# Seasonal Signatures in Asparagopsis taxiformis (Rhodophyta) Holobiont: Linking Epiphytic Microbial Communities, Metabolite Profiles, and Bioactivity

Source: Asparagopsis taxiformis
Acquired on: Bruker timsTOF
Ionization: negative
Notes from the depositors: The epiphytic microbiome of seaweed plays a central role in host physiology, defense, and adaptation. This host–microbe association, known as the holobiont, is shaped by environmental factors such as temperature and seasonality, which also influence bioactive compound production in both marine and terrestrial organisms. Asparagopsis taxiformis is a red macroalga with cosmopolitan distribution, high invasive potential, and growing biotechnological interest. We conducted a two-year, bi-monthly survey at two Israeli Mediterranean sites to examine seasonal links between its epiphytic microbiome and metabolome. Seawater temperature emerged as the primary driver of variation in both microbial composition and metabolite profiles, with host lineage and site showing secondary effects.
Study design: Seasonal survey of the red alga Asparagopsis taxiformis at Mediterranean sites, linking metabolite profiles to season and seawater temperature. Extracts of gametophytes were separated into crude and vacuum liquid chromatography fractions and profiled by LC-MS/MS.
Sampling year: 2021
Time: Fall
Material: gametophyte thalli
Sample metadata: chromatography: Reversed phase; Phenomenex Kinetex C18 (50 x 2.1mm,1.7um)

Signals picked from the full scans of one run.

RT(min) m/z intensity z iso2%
7.15 325.1848 3.0e4 1 6
7.17 938.2218 1.1e4 - -
7.17 936.2255 1.0e4 - -
7.17 934.2260 8.2e3 - -
7.17 940.2214 7.4e3 - -
7.17 932.2299 3.0e3 - -
7.17 942.2197 2.6e3 - -
7.19 235.1343 2.1e4 1 -
7.19 351.1816 5.8e3 - -
7.19 249.1502 2.3e3 - -
7.22 421.2265 6.6e4 1 7
7.22 293.1783 9.5e3 1 -
7.24 221.1549 2.1e4 1 -
7.24 443.2081 3.7e3 - -
7.24 549.1729 2.4e3 - -
7.26 343.1915 2.0e4 1 -
7.26 295.2282 4.9e3 - -
7.26 249.1859 2.3e3 - -
7.28 283.2281 5.0e3 - -
7.30 353.1973 4.6e3 - -
7.30 341.1971 3.6e3 - -
7.31 299.2596 3.2e3 - -
7.37 195.1756 7.1e3 - -
7.37 239.1655 4.9e3 - -
7.38 219.1393 5.9e3 - -
7.38 297.1712 5.5e3 - -
7.38 251.1290 3.7e3 - -
7.40 339.2001 2.3e4 1 -
7.40 225.1862 5.7e3 - -
7.42 180.0792 1.1e4 - -
7.42 337.0311 5.6e3 - -
7.42 237.1498 4.8e3 - -
7.46 653.3010 4.7e3 - -
7.49 337.2047 3.9e3 - -
7.51 213.1860 6.7e3 - -
7.56 355.2123 3.9e3 - -
7.56 345.2069 3.6e3 - -
7.56 521.6352 2.9e3 - -
7.56 523.6334 2.6e3 - -
7.62 399.1515 4.7e3 - -
7.62 381.2311 3.0e3 - -
7.62 441.1421 2.7e3 - -
7.64 473.2823 1.8e4 1 -
7.64 313.2384 5.5e3 - -
7.64 401.1498 5.4e3 - -
7.66 569.6216 4.9e3 - -
7.67 297.2438 2.4e4 1 -
7.69 319.2281 6.9e3 1 -
7.69 323.1866 3.9e3 - -
7.71 315.1968 6.2e3 - -
7.71 251.2017 2.7e3 - -
7.73 321.2100 4.1e3 - -
7.75 299.2018 1.4e5 1 3
7.81 289.0095 1.8e4 - -
7.81 325.2016 4.0e3 - -
7.81 286.8909 2.4e3 - -
7.81 101.0607 2.3e3 - -
7.83 263.1653 3.1e3 - -
7.87 233.1549 9.6e4 1 -
7.87 239.2019 9.3e3 - -
7.89 255.2333 3.9e4 1 -
7.89 433.2595 4.7e3 - -
7.89 249.1861 3.4e3 - -
7.91 339.2180 9.9e3 - -
7.91 419.2800 3.4e3 - -
7.91 295.2282 3.1e3 - -
7.91 341.2702 2.8e3 - -
7.93 273.1496 3.6e3 - -
7.93 246.8983 2.9e3 - -
7.97 301.2177 1.4e4 1 -
7.99 227.2019 3.4e5 1 1
8.01 352.8630 2.6e3 - -
8.03 337.2023 7.4e3 - -
8.06 627.2964 1.4e4 1 -
8.06 567.2753 6.3e3 1 -
8.08 277.2176 7.9e3 1 -
8.08 247.1705 6.4e3 - -
8.10 370.3326 2.5e4 1 -
8.10 250.1452 1.5e4 - -
8.10 430.3539 1.0e4 - -
8.10 406.3097 7.0e3 - -
8.10 392.3147 6.2e3 - -
8.14 347.0519 5.2e3 - -
8.14 327.2909 2.5e3 - -
8.16 281.1035 5.2e3 - -
8.20 666.0595 4.2e3 - -
8.22 489.1812 3.0e4 1 29
8.22 487.1833 2.5e4 1 -
8.22 451.2066 1.8e4 1 90
8.22 511.2282 1.0e4 1 90
8.22 499.2103 4.3e3 - -
8.22 497.2125 4.1e3 - -
8.22 533.1312 3.3e3 - -
8.24 329.2127 1.4e4 - -
8.24 226.1814 2.9e3 - -
8.24 431.3015 2.7e3 - -
8.24 443.1416 2.4e3 - -
8.29 205.1599 2.9e5 1 1
8.29 484.2869 2.9e3 - -
8.33 253.2175 1.4e5 1 -
